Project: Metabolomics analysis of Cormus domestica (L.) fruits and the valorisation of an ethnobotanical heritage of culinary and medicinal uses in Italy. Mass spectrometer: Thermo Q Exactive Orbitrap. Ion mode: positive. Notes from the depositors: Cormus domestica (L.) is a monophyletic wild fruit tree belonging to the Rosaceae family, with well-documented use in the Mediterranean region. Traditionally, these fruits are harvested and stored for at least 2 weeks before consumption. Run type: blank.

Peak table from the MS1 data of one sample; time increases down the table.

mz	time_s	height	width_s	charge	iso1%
74.097	714	3.5e5	12	-	-
218.920	714	3.4e5	12	-	-
202.946	715	3.8e5	12	-	-
199.058	715	3.4e5	9	-	-
157.002	715	3.0e5	3	-	-
167.988	715	2.9e5	4	-	-
141.958	715	9.0e5	1	-	-
202.180	715	3.9e5	51	-	-
518.847	715	2.8e5	4	-	-
315.887	715	3.6e5	39	-	-
160.990	715	2.7e5	6	-	-
907.772	716	3.5e5	15	-	-
120.020	716	3.2e5	16	-	-
306.932	716	2.8e5	4	-	-
113.107	716	3.9e5	41	-	-
203.058	716	3.6e5	4	-	-
136.969	716	3.3e5	16	-	-
141.958	716	8.4e5	2	-	-
265.179	716	3.8e5	57	-	-
225.146	716	3.5e5	45	-	-
98.961	716	3.0e5	4	-	-
243.287	716	2.9e5	5	-	-
184.977	716	2.6e5	7	-	-
712.234	717	5.9e5	2	1	65
333.048	717	3.9e5	18	-	-
100.076	717	3.1e5	3	-	-
313.956	717	3.0e5	6	-	-
149.023	717	1.7e6	3	-	-
689.158	717	7.9e5	2	1	65
155.154	717	3.7e5	29	-	-
133.040	717	3.6e5	5	-	-
116.071	717	2.6e5	3	-	-
396.420	717	6.7e5	3	-	-
418.402	717	5.8e5	2	-	-
919.703	717	5.0e5	7	-	-
165.088	717	3.8e5	36	-	-
104.070	717	3.7e5	6	-	-
367.245	717	3.4e5	42	-	-
141.091	717	3.2e5	14	-	-
289.177	717	3.2e5	37	-	-
223.049	717	2.5e5	5	-	-
141.958	718	9.2e5	15	-	-
167.068	718	4.1e5	9	-	-
501.376	718	2.9e5	6	-	-
256.263	718	2.9e5	3	-	-
257.136	718	2.7e5	5	-	-
196.014	718	2.6e5	5	-	-
165.076	718	2.5e5	4	-	-
269.172	718	3.5e5	28	-	-
904.734	718	3.5e5	9	-	-
440.869	718	3.0e5	21	-	-
136.000	718	2.9e5	10	-	-
365.106	718	2.7e5	3	-	-
132.102	718	3.3e5	6	-	-
127.073	718	2.6e5	3	-	-
123.055	719	2.6e5	4	-	-
376.855	719	3.4e5	6	-	-
917.699	719	1.6e6	7	1	79
116.990	719	5.8e5	9	-	-
89.961	719	3.2e5	17	-	-
311.183	719	3.2e5	45	-	-
337.271	719	3.1e5	4	-	-
125.107	719	2.8e5	10	-	-
101.003	719	2.5e5	2	-	-
453.370	719	4.4e5	2	-	-
158.087	719	2.9e5	9	-	-
218.920	719	2.8e5	2	-	-
879.743	719	2.6e5	3	-	-
622.841	720	3.2e5	17	-	-
299.147	720	3.1e5	3	-	-
157.002	720	3.0e5	2	-	-
108.926	720	2.9e5	6	-	-
111.044	720	2.9e5	2	-	-
518.847	720	2.8e5	3	-	-
174.983	720	3.7e5	3	-	-
245.128	720	3.5e5	7	-	-
165.088	720	2.7e5	2	-	-
832.821	720	3.4e5	29	-	-
162.950	720	3.3e5	15	-	-
117.147	720	2.6e5	3	-	-
98.961	720	2.5e5	3	-	-
74.068	721	4.2e5	23	-	-
160.045	721	3.8e5	25	-	-
149.972	721	3.1e5	11	-	-
578.441	721	7.9e5	2	-	-
305.138	722	2.1e6	2	1	20
631.351	722	1.9e6	3	1	39
225.039	722	1.7e6	2	-	-
193.013	722	1.4e6	3	-	-
337.164	722	1.4e6	3	1	30
705.355	722	1.4e6	3	1	42
959.657	722	1.2e6	3	1	57
207.029	722	1.1e6	2	-	-
655.318	722	1.0e6	3	1	40
165.018	722	9.0e5	2	-	-
435.274	722	8.2e5	3	-	-
663.378	722	8.1e5	2	-	-
334.208	722	7.9e5	2	-	-
773.343	722	6.9e5	2	-	-
329.703	722	6.5e5	2	-	-
896.769	722	6.4e5	12	-	-
699.338	722	5.4e5	2	-	-
634.504	722	5.3e5	2	-	-
142.344	722	5.2e5	2	-	-
647.324	722	4.0e5	2	-	-
659.314	722	4.0e5	2	-	-
298.200	722	3.6e5	26	-	-
582.385	722	3.6e5	1	-	-
104.070	722	3.1e5	2	-	-
341.216	722	1.3e6	3	2	50
325.203	722	1.1e6	3	2	41
939.688	722	8.5e5	3	1	65
647.400	722	6.8e5	2	1	49
847.531	722	5.1e5	3	-	-
345.716	722	5.1e5	2	-	-
116.972	722	3.9e5	18	-	-
393.209	722	2.9e5	6	-	-
476.907	722	2.7e5	2	-	-
1043.788	723	1.7e6	2	1	87
107.049	723	6.0e5	2	-	-
150.969	723	3.4e5	7	-	-
475.414	723	1.1e6	3	-	-
520.472	723	8.7e5	3	-	-
559.366	723	5.5e5	2	-	-
504.441	723	4.5e5	2	-	-
419.351	723	4.0e5	2	-	-
108.926	723	2.8e5	3	-	-
736.542	723	1.7e6	2	1	49
708.511	723	1.4e6	2	1	47
565.384	723	6.6e5	2	-	-
680.480	723	3.9e5	1	-	-
83.010	723	3.3e5	1	-	-
362.241	723	3.3e5	10	-	-
120.056	723	2.6e5	7	-	-
701.409	724	6.6e5	2	-	-
167.988	724	2.8e5	5	-	-
172.971	724	2.6e5	4	-	-
172.094	724	3.0e5	8	-	-
121.053	724	2.9e5	3	-	-
186.045	724	2.5e5	3	-	-
919.704	725	3.6e5	4	-	-
218.920	725	2.9e5	3	-	-
285.131	725	2.6e5	2	-	-
128.069	725	2.5e5	3	-	-
104.070	725	3.9e5	5	-	-
202.946	725	3.3e5	10	-	-
334.915	725	2.7e5	3	-	-
271.151	725	2.8e5	4	-	-
298.200	726	3.5e5	5	-	-
360.323	726	3.4e5	6	-	-
904.734	726	3.2e5	4	-	-
265.141	726	3.0e5	2	-	-
929.824	726	3.9e5	2	-	-
310.867	726	3.7e5	3	-	-
128.989	726	3.1e5	12	-	-
136.000	726	2.8e5	6	-	-
94.065	726	3.4e5	9	-	-
123.055	726	3.0e5	4	-	-
162.030	726	2.9e5	2	-	-
306.932	726	3.3e5	22	-	-
152.008	726	3.1e5	2	-	-
518.847	726	2.9e5	4	-	-
157.002	726	2.8e5	3	-	-
243.287	726	2.6e5	3	-	-
115.075	727	3.1e5	6	-	-
900.807	727	2.6e5	6	-	-
125.096	727	2.5e5	2	-	-
278.893	727	2.8e5	5	-	-
149.007	727	9.2e5	7	-	-
517.370	727	3.3e5	16	-	-
101.003	727	2.9e5	5	-	-
196.014	727	2.7e5	5	-	-
252.960	727	2.6e5	4	-	-
90.091	728	3.8e5	5	-	-
228.956	728	3.6e5	36	-	-
652.825	728	3.0e5	13	-	-
286.959	728	2.9e5	7	-	-
381.297	728	2.7e5	2	-	-
121.053	728	2.7e5	2	-	-
133.040	728	3.9e5	3	-	-
128.070	728	2.8e5	2	-	-
367.245	728	2.6e5	3	-	-
149.023	728	1.4e6	5	-	-
477.427	728	6.7e5	2	-	-
255.149	728	3.3e5	24	-	-
659.521	729	8.0e5	3	1	39
74.097	729	3.5e5	11	-	-
158.087	729	3.1e5	3	-	-
111.044	729	2.9e5	5	-	-
141.091	729	2.7e5	2	-	-
313.956	729	2.6e5	3	-	-
372.319	729	3.7e5	28	-	-
337.271	729	2.8e5	5	-	-
365.106	729	2.4e5	3	-	-
253.104	730	5.1e5	119	-	-
431.916	730	2.8e5	2	-	-
160.005	730	3.9e5	21	-	-
299.146	730	3.4e5	3	-	-
265.141	730	3.3e5	3	-	-
440.869	730	2.6e5	4	-	-
